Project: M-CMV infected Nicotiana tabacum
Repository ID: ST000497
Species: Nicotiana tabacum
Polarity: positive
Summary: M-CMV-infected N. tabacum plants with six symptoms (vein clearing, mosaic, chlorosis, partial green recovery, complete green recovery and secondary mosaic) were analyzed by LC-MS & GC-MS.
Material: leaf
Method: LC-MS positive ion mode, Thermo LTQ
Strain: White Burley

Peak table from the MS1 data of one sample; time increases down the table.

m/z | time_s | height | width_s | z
614.3 | 346 | 3.8e4 | 3 | 1
634.5 | 346 | 2.7e4 | 3 | -
878.0 | 346 | 1.9e4 | 3 | -
619.8 | 346 | 1.6e4 | 8 | 1
963.6 | 346 | 9.8e3 | 5 | -
837.9 | 346 | 9.2e3 | 5 | -
771.8 | 346 | 5.2e4 | 2 | -
313.5 | 346 | 4.0e4 | 2 | 1
614.5 | 346 | 3.9e4 | 7 | 1
948.8 | 346 | 3.0e4 | 3 | -
489.0 | 346 | 2.5e4 | 2 | -
633.6 | 346 | 2.4e4 | 3 | -
947.7 | 346 | 2.2e4 | 6 | -
330.5 | 346 | 2.2e4 | 3 | -
369.4 | 346 | 2.0e4 | 3 | -
750.9 | 346 | 1.9e4 | 3 | -
763.0 | 346 | 1.6e4 | 5 | -
897.9 | 346 | 1.6e4 | 3 | -
666.8 | 346 | 1.3e4 | 3 | -
997.5 | 346 | 1.1e4 | 6 | -
810.0 | 346 | 1.0e4 | 5 | -
491.4 | 346 | 9.0e3 | 4 | -
921.9 | 347 | 1.1e4 | 4 | -
744.5 | 347 | 1.0e4 | 4 | -
415.5 | 347 | 1.0e4 | 5 | -
476.4 | 347 | 9.9e3 | 4 | -
999.1 | 347 | 8.9e3 | 7 | -
783.8 | 347 | 4.9e4 | 2 | -
953.9 | 347 | 2.2e4 | 3 | -
516.3 | 347 | 1.1e4 | 2 | -
504.5 | 347 | 9.8e3 | 4 | -
481.6 | 347 | 9.8e3 | 4 | -
979.9 | 348 | 2.7e4 | 6 | 1
600.7 | 348 | 2.7e4 | 3 | -
882.7 | 348 | 1.5e4 | 4 | -
624.8 | 348 | 1.4e4 | 3 | -
136.1 | 348 | 1.2e4 | 3 | -
879.8 | 348 | 1.1e4 | 3 | -
270.4 | 348 | 9.6e3 | 3 | -
388.3 | 348 | 9.3e3 | 5 | -
827.6 | 348 | 4.0e4 | 3 | 1
774.5 | 348 | 3.6e4 | 7 | -
973.8 | 348 | 2.7e4 | 3 | 1
835.6 | 348 | 1.5e4 | 4 | -
158.4 | 348 | 1.2e4 | 4 | -
322.8 | 348 | 1.0e4 | 7 | -
932.3 | 348 | 9.9e3 | 2 | -
929.9 | 348 | 8.9e3 | 5 | -
374.2 | 349 | 2.9e4 | 3 | -
826.6 | 349 | 2.7e4 | 8 | -
610.5 | 349 | 2.2e4 | 2 | -
585.5 | 349 | 1.6e4 | 8 | -
865.2 | 349 | 1.3e4 | 4 | -
982.0 | 349 | 1.3e4 | 4 | -
881.7 | 349 | 1.2e4 | 4 | -
789.6 | 349 | 1.0e4 | 4 | -
379.5 | 349 | 3.3e4 | 4 | -
609.6 | 349 | 3.2e4 | 2 | -
749.9 | 349 | 2.0e4 | 4 | -
836.2 | 349 | 8.8e3 | 4 | -
913.9 | 349 | 2.1e4 | 21 | 1
935.8 | 349 | 1.7e4 | 4 | -
524.6 | 349 | 1.0e4 | 4 | -
496.6 | 349 | 9.7e3 | 3 | -
977.9 | 350 | 2.9e4 | 4 | 1
846.4 | 350 | 1.9e4 | 5 | 1
504.2 | 350 | 1.7e4 | 3 | -
972.7 | 350 | 1.0e4 | 5 | -
848.9 | 350 | 3.7e4 | 7 | 1
846.7 | 350 | 1.8e4 | 5 | 1
831.8 | 350 | 1.6e4 | 4 | -
284.5 | 350 | 1.3e4 | 2 | -
938.6 | 350 | 1.2e4 | 6 | -
936.5 | 351 | 3.8e4 | 6 | -
764.9 | 351 | 2.3e4 | 3 | 1
972.0 | 351 | 9.2e3 | 15 | -
408.3 | 351 | 3.5e4 | 2 | 1
244.3 | 351 | 3.3e4 | 2 | 1
742.5 | 351 | 2.4e4 | 4 | 1
729.7 | 351 | 1.9e4 | 2 | 1
407.7 | 351 | 1.0e4 | 5 | -
804.8 | 352 | 5.2e4 | 5 | -
360.3 | 352 | 3.6e4 | 4 | 1
773.8 | 352 | 2.4e4 | 5 | -
320.2 | 352 | 1.0e4 | 2 | -
611.6 | 352 | 2.7e4 | 2 | 1
907.0 | 352 | 2.2e4 | 6 | -
901.5 | 352 | 1.8e4 | 5 | -
715.7 | 352 | 1.8e4 | 3 | -
828.8 | 352 | 1.8e4 | 3 | -
759.8 | 352 | 1.7e4 | 9 | 1
714.6 | 352 | 1.6e4 | 4 | -
883.9 | 352 | 1.6e4 | 5 | -
925.7 | 352 | 1.4e4 | 5 | -
924.8 | 352 | 1.3e4 | 6 | -
916.3 | 352 | 1.1e4 | 6 | -
691.5 | 352 | 1.1e4 | 5 | -
949.8 | 352 | 9.6e3 | 3 | -
495.7 | 352 | 9.4e3 | 4 | -
127.1 | 352 | 9.3e3 | 11 | -
844.7 | 352 | 9.2e3 | 6 | -
847.8 | 352 | 9.0e3 | 4 | -
937.5 | 353 | 2.3e4 | 5 | -
523.6 | 353 | 1.4e4 | 3 | -
741.8 | 353 | 1.3e4 | 4 | -
365.4 | 353 | 1.0e4 | 5 | -
322.5 | 353 | 3.3e4 | 2 | 1
951.9 | 353 | 3.1e4 | 5 | 1
769.9 | 353 | 2.0e4 | 2 | -
641.9 | 353 | 1.9e4 | 5 | -
881.3 | 353 | 1.9e4 | 7 | -
866.5 | 353 | 1.8e4 | 3 | -
518.4 | 353 | 1.6e4 | 2 | -
601.0 | 353 | 1.4e4 | 2 | -
363.3 | 353 | 1.3e4 | 5 | -
930.7 | 353 | 1.1e4 | 9 | -
948.7 | 353 | 9.9e3 | 3 | -
931.3 | 353 | 9.1e3 | 6 | -
367.4 | 353 | 2.1e4 | 2 | 1
643.1 | 353 | 1.7e4 | 4 | -
362.2 | 353 | 1.6e4 | 2 | -
239.2 | 353 | 1.5e4 | 14 | -
643.7 | 353 | 1.3e4 | 7 | 1
539.6 | 353 | 1.3e4 | 3 | -
129.1 | 353 | 1.2e4 | 14 | -
772.6 | 354 | 3.3e4 | 4 | -
904.8 | 354 | 2.5e4 | 12 | -
641.7 | 354 | 2.0e4 | 6 | -
902.9 | 354 | 1.9e4 | 5 | -
157.1 | 354 | 1.9e4 | 15 | -
309.4 | 354 | 1.9e4 | 13 | -
839.0 | 354 | 1.8e4 | 4 | -
833.7 | 354 | 1.8e4 | 5 | -
740.6 | 354 | 1.5e4 | 4 | -
105.0 | 354 | 1.5e4 | 6 | -
684.4 | 354 | 1.5e4 | 6 | -
168.1 | 354 | 8.8e3 | 7 | -
431.4 | 354 | 4.0e4 | 2 | 1
430.7 | 354 | 2.2e4 | 2 | -
918.9 | 354 | 1.8e4 | 10 | -
429.5 | 354 | 1.4e4 | 5 | -
929.7 | 354 | 1.3e4 | 4 | -
637.7 | 355 | 1.4e4 | 11 | -
851.9 | 355 | 1.4e4 | 9 | -
636.5 | 355 | 1.1e4 | 9 | -
963.1 | 355 | 1.1e4 | 3 | -
544.4 | 355 | 1.1e4 | 5 | -
920.8 | 355 | 1.1e4 | 6 | -
598.8 | 355 | 5.1e4 | 2 | -
754.6 | 355 | 2.9e4 | 8 | 1
549.5 | 355 | 1.8e4 | 2 | -
550.8 | 356 | 3.5e4 | 2 | -
581.5 | 356 | 1.6e4 | 2 | 1
631.1 | 356 | 1.5e4 | 3 | 1
632.5 | 356 | 9.7e3 | 5 | -
602.4 | 356 | 1.2e4 | 5 | -
638.6 | 356 | 1.2e4 | 7 | -
852.8 | 356 | 1.1e4 | 7 | -
296.1 | 356 | 1.0e4 | 10 | -
621.7 | 356 | 8.9e3 | 6 | -
708.1 | 357 | 1.1e4 | 3 | -
970.8 | 357 | 9.8e3 | 2 | -
95.6 | 357 | 2.9e4 | 5 | -
666.7 | 357 | 2.2e4 | 6 | -
685.1 | 357 | 2.1e4 | 3 | -
799.6 | 357 | 1.9e4 | 3 | -
122.9 | 357 | 1.9e4 | 3 | -
645.9 | 357 | 1.6e4 | 3 | -
894.6 | 357 | 1.6e4 | 4 | -
688.9 | 357 | 1.5e4 | 3 | -
919.8 | 357 | 1.5e4 | 2 | -
825.7 | 357 | 1.4e4 | 10 | -
690.0 | 357 | 1.4e4 | 5 | -
917.3 | 357 | 1.3e4 | 4 | -
826.2 | 357 | 1.1e4 | 4 | -
761.7 | 357 | 1.1e4 | 4 | -
914.8 | 357 | 1.1e4 | 2 | -
764.0 | 357 | 1.1e4 | 4 | -
679.6 | 358 | 4.4e4 | 4 | -
975.8 | 358 | 2.6e4 | 2 | 1
865.8 | 358 | 2.2e4 | 5 | 1
965.7 | 358 | 1.9e4 | 3 | -
792.8 | 358 | 1.7e4 | 3 | 1
764.7 | 358 | 1.6e4 | 3 | -
795.0 | 358 | 1.5e4 | 5 | -
623.6 | 358 | 1.5e4 | 5 | -
876.8 | 358 | 1.3e4 | 6 | -
932.5 | 358 | 1.3e4 | 9 | -
744.8 | 358 | 1.3e4 | 3 | 1
822.8 | 358 | 1.3e4 | 11 | -
455.6 | 358 | 1.2e4 | 3 | -
854.2 | 358 | 1.2e4 | 2 | -
624.8 | 358 | 1.1e4 | 3 | 1
957.9 | 358 | 1.1e4 | 2 | -
580.4 | 358 | 1.0e4 | 11 | -
883.7 | 358 | 9.7e3 | 8 | -
195.1 | 358 | 9.2e3 | 11 | -
967.3 | 358 | 9.1e3 | 3 | -
815.8 | 358 | 4.9e4 | 3 | -
306.4 | 358 | 4.7e4 | 2 | 1
